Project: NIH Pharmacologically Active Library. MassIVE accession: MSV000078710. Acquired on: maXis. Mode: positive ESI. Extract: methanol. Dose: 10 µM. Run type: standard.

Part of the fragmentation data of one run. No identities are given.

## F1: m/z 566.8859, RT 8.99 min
102.092   31%, 124.085   34%, 158.964   29%, 184.896   35%, 186.132   31%, 226.951   100%, 241.131   33%, 293.878   26%, 304.186   33%, 357.354   31%, 369.102   31%, 372.325   33%, 396.267   37%, 462.529   32%, 469.261   27%, 493.102   36%, 527.431   29%, 550.536   26%, 563.375   69%, 564.364   62%, 564.507   35%, 565.360   27%

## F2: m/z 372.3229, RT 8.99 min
133.009   38%, 174.092   40%, 184.888   37%, 186.100   30%, 210.128   37%, 230.146   45%, 239.132   53%, 244.182   37%, 247.189   41%, 272.193   40%, 273.124   45%, 273.203   31%, 292.123   30%, 294.130   38%, 300.224   38%, 316.244   45%, 343.270   31%, 356.291   60%, 357.188   47%, 358.303   41%, 361.255   31%, 372.318   100%

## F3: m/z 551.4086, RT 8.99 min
145.105   66%, 175.920   63%, 200.118   57%, 214.146   53%, 238.161   59%, 293.090   97%, 294.236   84%, 298.337   100%, 308.159   51%, 309.138   63%, 334.175   53%, 354.268   53%, 369.216   59%, 388.696   51%, 405.244   51%, 489.416   53%, 493.434   66%, 509.358   72%, 548.441   55%, 549.339   79%, 549.481   51%, 549.840   79%

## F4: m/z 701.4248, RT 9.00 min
115.078   19%, 122.098   17%, 147.090   19%, 158.964   57%, 173.130   18%, 183.937   19%, 226.951   73%, 243.166   20%, 282.960   18%, 315.201   18%, 383.122   18%, 541.652   19%, 589.298   35%, 601.298   20%, 615.372   20%, 633.325   22%, 644.350   23%, 645.368   100%, 646.364   56%, 698.972   32%, 699.480   32%, 701.429   75%

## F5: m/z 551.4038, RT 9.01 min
68.994   38%, 98.106   30%, 124.114   38%, 125.134   39%, 129.987   32%, 148.089   31%, 149.132   30%, 167.102   31%, 172.121   33%, 226.952   65%, 252.146   35%, 265.961   35%, 274.204   38%, 287.144   50%, 367.738   33%, 491.208   33%, 507.925   34%, 508.401   32%, 509.372   43%, 513.408   35%, 549.396   48%, 551.407   100%

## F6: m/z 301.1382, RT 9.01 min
82.072   29%, 119.075   40%, 147.105   35%, 171.109   31%, 183.095   30%, 184.114   29%, 196.114   71%, 203.119   32%, 204.164   35%, 212.008   43%, 212.137   39%, 212.232   100%, 212.252   41%, 226.160   46%, 237.142   40%, 260.125   35%, 275.134   36%, 282.184   29%, 284.130   33%, 286.207   29%, 298.254   31%, 299.207   57%

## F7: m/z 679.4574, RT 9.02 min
122.096   26%, 135.000   29%, 149.050   19%, 243.212   20%, 252.051   21%, 291.243   19%, 342.872   20%, 347.836   20%, 455.191   48%, 476.815   25%, 495.252   52%, 496.256   38%, 524.485   19%, 567.308   23%, 610.469   20%, 635.516   22%, 648.872   22%, 658.091   19%, 659.450   21%, 677.432   23%, 677.480   26%, 679.458   100%

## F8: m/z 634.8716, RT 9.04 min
98.920   27%, 107.081   32%, 108.084   36%, 122.099   60%, 129.985   27%, 158.964   67%, 193.199   29%, 226.952   100%, 233.159   37%, 242.960   63%, 246.192   37%, 283.261   50%, 346.982   27%, 417.194   33%, 563.362   30%, 564.387   29%, 582.385   31%, 587.545   27%, 592.724   29%, 593.407   29%, 594.353   28%, 632.438   29%

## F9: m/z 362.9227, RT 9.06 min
90.978   67%, 97.097   61%, 114.126   51%, 128.104   71%, 157.099   43%, 174.098   49%, 174.129   48%, 185.015   47%, 192.875   54%, 204.045   44%, 204.178   37%, 210.047   46%, 226.946   100%, 239.129   40%, 268.287   45%, 280.161   53%, 290.157   40%, 333.226   47%, 343.192   37%, 347.149   40%, 360.246   39%, 361.234   62%

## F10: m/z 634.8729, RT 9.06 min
122.097   22%, 158.963   44%, 197.978   31%, 208.139   26%, 226.919   30%, 226.950   100%, 237.059   23%, 239.872   26%, 241.960   29%, 284.267   26%, 305.972   25%, 375.261   30%, 409.119   29%, 411.131   29%, 563.373   29%, 584.779   24%, 586.513   25%, 602.391   33%, 608.857   24%, 615.485   23%, 631.435   38%, 631.498   31%

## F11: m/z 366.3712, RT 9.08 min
98.098   77%, 108.080   81%, 114.090   94%, 119.084   94%, 125.096   75%, 135.112   69%, 149.123   100%, 178.081   73%, 190.146   69%, 196.118   85%, 202.127   83%, 202.150   92%, 229.210   92%, 259.118   87%, 265.160   79%, 284.296   81%, 297.121   81%, 324.341   85%, 334.124   73%, 349.187   94%, 364.199   77%, 364.257   88%

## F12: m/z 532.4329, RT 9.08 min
115.015   100%, 121.036   41%, 133.025   32%, 140.957   32%, 143.015   70%, 144.022   39%, 147.059   31%, 149.035   30%, 230.196   34%, 260.041   40%, 279.140   36%, 331.227   40%, 379.793   39%, 487.323   35%, 489.313   53%, 491.324   94%, 493.317   32%, 493.350   93%, 529.443   36%, 529.485   34%, 530.386   41%, 530.441   33%

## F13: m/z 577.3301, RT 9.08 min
109.101   15%, 134.097   15%, 151.073   18%, 168.943   15%, 178.934   17%, 186.944   25%, 187.152   19%, 188.946   15%, 222.945   18%, 240.915   15%, 240.958   100%, 242.958   32%, 244.953   27%, 317.247   16%, 409.143   37%, 411.137   30%, 442.441   15%, 524.539   15%, 535.390   39%, 536.408   19%, 575.380   20%, 577.328   38%

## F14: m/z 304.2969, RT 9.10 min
91.053   26%, 124.059   25%, 137.138   20%, 148.113   16%, 158.099   28%, 171.078   16%, 172.092   19%, 186.084   23%, 189.074   19%, 204.179   29%, 212.239   100%, 213.148   34%, 213.239   40%, 214.234   18%, 216.957   31%, 262.099   22%, 272.128   29%, 289.161   17%, 300.090   34%, 302.179   18%, 302.259   21%, 304.294   84%

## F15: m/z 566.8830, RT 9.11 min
56.898   34%, 117.073   45%, 125.096   30%, 132.074   36%, 156.927   32%, 158.962   100%, 183.114   31%, 226.947   51%, 228.205   30%, 259.163   27%, 321.112   36%, 354.096   34%, 363.260   35%, 445.335   34%, 500.734   36%, 523.382   32%, 524.385   27%, 545.518   34%, 563.386   40%, 564.379   38%, 565.339   61%, 565.380   27%

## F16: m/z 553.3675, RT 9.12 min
101.043   34%, 109.095   31%, 115.966   31%, 117.960   32%, 147.028   30%, 175.949   30%, 187.098   38%, 212.176   29%, 212.986   31%, 250.250   28%, 283.946   28%, 295.925   30%, 311.305   41%, 323.163   37%, 327.182   36%, 432.252   37%, 509.383   46%, 511.398   63%, 550.303   39%, 550.625   100%, 551.350   54%, 551.410   41%

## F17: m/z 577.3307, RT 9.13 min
101.107   14%, 119.981   12%, 130.954   13%, 132.067   12%, 160.967   11%, 168.938   12%, 186.945   17%, 201.961   12%, 217.961   13%, 226.947   12%, 231.094   10%, 240.957   100%, 242.954   52%, 331.336   11%, 392.201   11%, 409.145   33%, 411.136   15%, 465.320   12%, 492.334   12%, 535.379   11%, 538.410   11%, 540.416   13%

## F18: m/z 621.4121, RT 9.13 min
168.939   18%, 170.934   20%, 186.951   14%, 188.950   31%, 219.179   13%, 219.993   13%, 240.958   100%, 241.968   24%, 242.957   77%, 243.956   22%, 340.358   17%, 409.146   39%, 411.145   37%, 412.144   23%, 413.168   14%, 577.329   45%, 578.344   19%, 579.332   80%, 580.335   38%, 581.335   14%, 581.475   15%, 621.414   62%

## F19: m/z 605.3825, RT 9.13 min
94.058   23%, 122.061   24%, 123.116   27%, 132.982   31%, 158.963   24%, 161.126   22%, 162.932   23%, 176.070   21%, 231.200   24%, 275.121   21%, 280.172   23%, 433.155   24%, 487.422   21%, 537.044   26%, 537.393   66%, 538.402   100%, 539.398   47%, 545.481   28%, 562.420   25%, 563.340   34%, 566.428   24%, 587.845   23%

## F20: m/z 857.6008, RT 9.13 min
127.090   17%, 226.951   17%, 250.883   15%, 316.123   15%, 318.929   15%, 320.877   23%, 537.402   18%, 621.857   21%, 727.487   16%, 754.671   18%, 755.495   100%, 756.495   38%, 756.580   15%, 757.476   25%, 757.515   25%, 758.497   15%, 785.575   15%, 813.550   22%, 813.600   20%, 814.594   16%, 853.551   17%, 855.629   19%

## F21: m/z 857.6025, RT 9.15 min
143.011   29%, 180.950   17%, 216.928   17%, 226.953   14%, 259.120   31%, 307.876   13%, 334.157   15%, 363.263   16%, 369.201   16%, 537.391   25%, 538.382   18%, 551.414   15%, 562.325   16%, 601.420   15%, 728.600   16%, 754.490   15%, 755.498   100%, 756.495   60%, 757.494   20%, 757.560   25%, 813.531   15%, 857.596   41%

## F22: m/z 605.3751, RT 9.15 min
59.992   19%, 129.987   17%, 137.117   14%, 154.971   15%, 160.937   17%, 170.004   14%, 198.886   15%, 217.201   19%, 234.959   15%, 265.964   15%, 306.185   16%, 322.823   14%, 329.108   18%, 371.246   25%, 536.242   18%, 537.390   100%, 538.393   37%, 539.402   15%, 560.434   18%, 566.325   16%, 581.425   17%, 603.406   16%

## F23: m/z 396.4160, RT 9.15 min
67.096   24%, 95.088   21%, 107.087   15%, 156.987   18%, 160.117   14%, 164.129   23%, 170.968   17%, 178.995   16%, 184.115   15%, 186.195   21%, 222.979   13%, 242.251   18%, 252.152   16%, 284.287   14%, 285.297   17%, 292.865   18%, 299.269   19%, 307.210   19%, 311.171   14%, 334.328   13%, 340.360   15%, 396.418   100%

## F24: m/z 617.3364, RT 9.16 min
158.103   9%, 160.921   11%, 168.938   21%, 180.942   9%, 183.071   11%, 216.982   11%, 217.204   10%, 222.961   11%, 222.996   19%, 229.074   10%, 240.958   100%, 242.957   35%, 261.050   10%, 329.105   12%, 330.108   12%, 409.148   32%, 410.156   12%, 411.152   40%, 577.330   62%, 578.339   20%, 579.346   13%, 580.339   10%

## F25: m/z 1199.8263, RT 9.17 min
60.046   7%, 185.021   7%, 196.078   8%, 219.172   7%, 226.938   14%, 293.131   7%, 332.024   9%, 378.650   8%, 421.748   9%, 481.302   8%, 532.786   7%, 537.392   100%, 538.394   52%, 539.390   25%, 590.270   7%, 605.782   8%, 617.794   7%, 683.447   7%, 685.429   23%, 686.435   12%, 689.527   7%, 731.380   7%

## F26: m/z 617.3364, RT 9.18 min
47.986   9%, 149.887   8%, 162.942   13%, 168.940   10%, 186.947   14%, 210.816   9%, 222.947   18%, 234.999   11%, 240.958   100%, 241.964   10%, 242.957   50%, 243.956   13%, 329.108   18%, 330.107   10%, 409.146   30%, 410.154   18%, 411.140   19%, 446.962   10%, 577.331   45%, 578.337   16%, 579.335   24%, 581.349   10%

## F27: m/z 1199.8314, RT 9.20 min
146.861   9%, 219.179   7%, 440.092   7%, 445.091   7%, 448.798   7%, 457.071   6%, 495.266   7%, 516.145   6%, 516.430   7%, 534.570   7%, 537.394   100%, 538.400   62%, 539.389   13%, 540.851   6%, 563.227   6%, 608.410   6%, 631.383   6%, 685.425   26%, 685.524   6%, 686.317   7%, 686.437   23%, 735.504   6%

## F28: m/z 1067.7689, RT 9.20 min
247.174   19%, 313.184   20%, 330.221   19%, 334.819   19%, 351.311   18%, 531.555   20%, 535.380   18%, 536.408   18%, 537.391   100%, 538.202   17%, 538.402   28%, 538.440   23%, 539.394   30%, 551.406   83%, 552.393   19%, 553.365   54%, 553.465   19%, 554.370   45%, 555.364   18%, 555.488   21%, 580.533   19%, 618.333   18%

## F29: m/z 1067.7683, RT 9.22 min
226.949   17%, 243.911   16%, 313.180   25%, 314.172   16%, 349.430   20%, 355.066   20%, 468.826   15%, 498.740   16%, 505.872   15%, 537.325   15%, 537.393   51%, 537.463   21%, 538.390   61%, 539.392   33%, 540.383   15%, 551.414   29%, 553.366   100%, 554.364   43%, 555.366   21%, 567.367   15%, 745.414   21%, 829.590   19%

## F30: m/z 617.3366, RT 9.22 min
45.985   17%, 47.953   16%, 100.081   17%, 143.101   24%, 168.936   17%, 181.054   17%, 216.982   16%, 217.990   18%, 218.971   16%, 220.973   25%, 222.994   21%, 231.954   16%, 232.984   16%, 233.156   16%, 240.958   100%, 242.958   36%, 329.109   16%, 409.137   31%, 411.146   20%, 577.332   20%, 577.340   24%, 578.325   17%

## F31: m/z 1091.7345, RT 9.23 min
130.885   7%, 156.180   8%, 216.922   8%, 240.961   7%, 242.957   8%, 250.183   7%, 258.970   7%, 312.735   7%, 378.869   9%, 409.147   34%, 410.145   11%, 411.143   10%, 475.056   7%, 537.392   13%, 538.012   7%, 572.508   8%, 577.334   100%, 578.339   51%, 578.663   7%, 579.334   49%, 580.330   17%, 654.674   8%

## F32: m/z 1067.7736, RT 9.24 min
256.908   18%, 259.015   18%, 261.265   16%, 313.179   44%, 397.388   27%, 435.813   17%, 522.393   20%, 537.390   100%, 538.387   18%, 538.403   32%, 539.397   21%, 539.476   17%, 549.471   18%, 551.393   20%, 552.421   16%, 553.367   66%, 554.376   59%, 554.410   19%, 555.357   23%, 556.359   35%, 643.674   19%, 871.178   16%

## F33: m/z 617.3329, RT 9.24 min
105.074   26%, 160.918   23%, 162.978   23%, 164.925   21%, 166.105   22%, 170.939   21%, 182.936   32%, 186.948   21%, 204.988   29%, 218.994   29%, 236.979   22%, 240.959   100%, 331.126   29%, 347.943   24%, 372.121   21%, 403.149   31%, 409.142   47%, 411.130   31%, 461.981   24%, 577.334   42%, 578.324   26%, 579.340   50%

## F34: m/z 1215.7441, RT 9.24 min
241.202   39%, 320.901   39%, 367.974   35%, 441.056   49%, 473.057   38%, 531.733   39%, 537.382   61%, 551.352   43%, 553.640   41%, 574.342   43%, 579.350   49%, 646.378   57%, 648.358   36%, 698.219   54%, 699.023   39%, 700.247   40%, 701.261   37%, 701.412   100%, 704.258   42%, 707.748   36%, 1159.710   37%, 1215.743   97%

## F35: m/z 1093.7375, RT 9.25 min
222.952   11%, 240.958   42%, 288.923   10%, 408.684   11%, 409.147   28%, 410.142   13%, 410.485   10%, 411.133   33%, 414.438   10%, 414.884   16%, 424.884   14%, 537.386   24%, 538.386   16%, 539.407   10%, 577.337   100%, 578.337   31%, 578.538   10%, 579.333   56%, 579.628   10%, 580.326   28%, 581.335   19%, 745.701   14%

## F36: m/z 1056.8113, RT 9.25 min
537.391   100%, 538.395   97%, 539.394   66%, 540.394   12%, 541.402   5%

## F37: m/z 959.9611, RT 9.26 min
132.908   32%, 163.110   32%, 174.090   38%, 226.946   33%, 252.860   32%, 272.817   30%, 306.892   29%, 443.379   32%, 487.324   32%, 537.401   100%, 537.537   30%, 538.410   31%, 539.409   32%, 540.420   30%, 542.374   32%, 542.652   38%, 563.226   31%, 564.228   34%, 590.032   38%, 625.479   29%, 791.557   32%, 830.477   32%

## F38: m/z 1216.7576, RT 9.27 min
250.183   32%, 319.964   42%, 349.169   35%, 409.131   39%, 421.163   34%, 429.751   39%, 474.085   39%, 498.770   35%, 537.389   54%, 537.440   32%, 538.407   66%, 573.327   35%, 645.372   53%, 659.760   45%, 698.218   47%, 700.239   50%, 701.409   37%, 702.223   32%, 771.593   48%, 798.938   46%, 1156.432   47%, 1216.759   100%

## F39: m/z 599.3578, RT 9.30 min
97.988   27%, 140.912   26%, 144.962   44%, 162.971   48%, 164.963   47%, 184.139   28%, 198.974   38%, 216.980   27%, 217.999   29%, 219.177   41%, 234.995   62%, 235.994   28%, 253.004   35%, 331.158   28%, 341.237   27%, 345.127   29%, 385.172   100%, 403.188   36%, 468.735   29%, 523.295   30%, 526.820   30%, 599.349   44%

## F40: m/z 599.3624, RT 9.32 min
144.963   40%, 162.973   35%, 198.937   32%, 198.969   31%, 216.981   72%, 217.987   39%, 234.994   49%, 237.007   34%, 250.936   47%, 253.004   31%, 283.687   34%, 299.279   38%, 311.807   36%, 385.168   100%, 386.178   38%, 460.289   32%, 462.345   31%, 483.754   34%, 492.844   37%, 510.854   37%, 555.253   33%, 562.244   32%

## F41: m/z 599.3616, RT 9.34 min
140.897   28%, 144.958   40%, 198.998   26%, 214.919   42%, 216.983   78%, 226.164   23%, 234.995   56%, 323.048   32%, 327.185   24%, 362.903   25%, 385.171   100%, 386.134   29%, 389.175   24%, 401.350   27%, 404.166   26%, 431.257   26%, 547.080   45%, 559.247   29%, 561.136   28%, 561.216   26%, 571.266   29%, 586.754   24%

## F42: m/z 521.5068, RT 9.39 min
95.014   34%, 96.927   44%, 155.986   40%, 218.996   34%, 232.924   100%, 247.800   35%, 254.890   37%, 258.173   48%, 269.939   35%, 277.085   34%, 316.070   34%, 341.818   35%, 353.272   38%, 378.801   38%, 387.774   34%, 388.849   36%, 390.420   41%, 421.298   52%, 422.332   48%, 430.817   41%, 448.292   40%, 519.750   44%

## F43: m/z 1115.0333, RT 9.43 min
147.968   10%, 149.001   11%, 184.069   9%, 187.863   12%, 194.034   100%, 195.031   12%, 196.032   23%, 204.013   11%, 308.344   13%, 505.729   10%, 549.630   9%, 589.887   12%, 656.345   10%, 716.220   14%, 726.876   11%, 745.246   9%, 789.957   9%, 823.838   14%, 917.869   11%, 930.485   13%, 946.374   10%, 963.565   10%

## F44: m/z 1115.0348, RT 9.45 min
71.021   7%, 148.974   7%, 176.020   6%, 187.871   8%, 189.030   11%, 191.099   8%, 194.034   100%, 195.029   13%, 196.033   42%, 198.171   8%, 204.016   12%, 214.059   10%, 220.936   8%, 489.158   8%, 534.689   16%, 667.621   12%, 814.467   9%, 878.998   12%, 922.000   9%, 932.034   7%, 943.523   10%, 997.820   7%

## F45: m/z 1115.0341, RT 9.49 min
63.051   10%, 80.104   7%, 123.039   7%, 136.872   8%, 142.088   11%, 148.974   8%, 176.025   10%, 194.033   100%, 195.035   9%, 196.030   64%, 197.046   7%, 206.025   10%, 211.999   10%, 355.051   9%, 745.056   7%, 836.380   12%, 881.655   16%, 882.785   11%, 895.974   8%, 914.495   10%, 921.781   10%, 1047.998   8%

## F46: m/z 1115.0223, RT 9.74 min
148.974   18%, 159.056   18%, 167.007   18%, 176.014   22%, 178.019   15%, 185.994   15%, 192.013   16%, 194.036   70%, 195.029   14%, 196.032   100%, 197.041   17%, 204.028   13%, 215.994   20%, 335.114   17%, 485.963   20%, 557.930   16%, 706.622   15%, 748.836   20%, 799.659   15%, 800.565   16%, 808.096   14%, 943.963   14%

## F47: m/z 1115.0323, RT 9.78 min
46.986   13%, 161.976   14%, 173.085   14%, 189.849   12%, 192.093   14%, 194.033   100%, 195.033   16%, 196.032   47%, 198.025   18%, 198.107   13%, 204.032   26%, 332.826   12%, 566.675   12%, 611.910   15%, 651.972   14%, 710.596   14%, 722.873   11%, 781.950   13%, 821.726   12%, 906.370   18%, 921.980   11%, 1055.944   12%

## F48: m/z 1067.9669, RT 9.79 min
134.956   27%, 152.991   48%, 164.848   29%, 164.981   32%, 166.981   100%, 174.980   27%, 182.057   27%, 211.119   34%, 280.118   35%, 412.864   23%, 548.925   47%, 634.652   27%, 636.183   22%, 686.723   39%, 689.620   27%, 726.876   41%, 770.206   26%, 921.968   34%, 996.928   24%, 1006.983   36%, 1042.926   28%, 1047.907   22%

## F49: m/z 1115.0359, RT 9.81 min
87.999   15%, 95.039   11%, 104.048   16%, 107.966   14%, 162.006   19%, 176.020   17%, 190.000   14%, 192.013   21%, 194.035   100%, 195.026   14%, 196.030   58%, 196.976   12%, 197.021   13%, 204.013   10%, 211.996   14%, 469.955   11%, 702.549   11%, 734.591   8%, 836.645   12%, 900.495   13%, 1061.423   16%, 1061.968   8%

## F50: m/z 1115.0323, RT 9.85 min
49.919   12%, 139.016   13%, 146.999   17%, 178.019   14%, 191.950   14%, 192.019   14%, 194.034   100%, 194.071   11%, 195.025   14%, 195.031   11%, 196.030   32%, 196.100   12%, 204.031   10%, 212.002   13%, 249.111   18%, 779.692   13%, 787.745   11%, 831.667   12%, 839.543   10%, 922.017   11%, 939.169   11%, 1016.607   10%

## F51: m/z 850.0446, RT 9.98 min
319.929   26%, 335.945   26%, 388.986   22%, 441.984   23%, 481.734   26%, 523.928   22%, 561.258   37%, 563.963   21%, 568.652   20%, 583.985   26%, 588.723   22%, 649.677   21%, 655.693   33%, 655.981   26%, 669.114   36%, 675.968   19%, 693.729   19%, 731.067   19%, 808.000   100%, 808.135   20%, 809.057   24%, 809.097   24%

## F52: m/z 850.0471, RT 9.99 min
169.986   54%, 175.988   48%, 216.945   45%, 293.809   35%, 308.883   69%, 345.719   37%, 370.058   45%, 441.985   44%, 476.758   34%, 488.811   32%, 490.110   38%, 531.110   35%, 542.987   37%, 543.952   41%, 594.299   54%, 655.966   89%, 675.969   48%, 702.760   35%, 707.686   59%, 799.896   35%, 808.006   100%, 812.311   48%
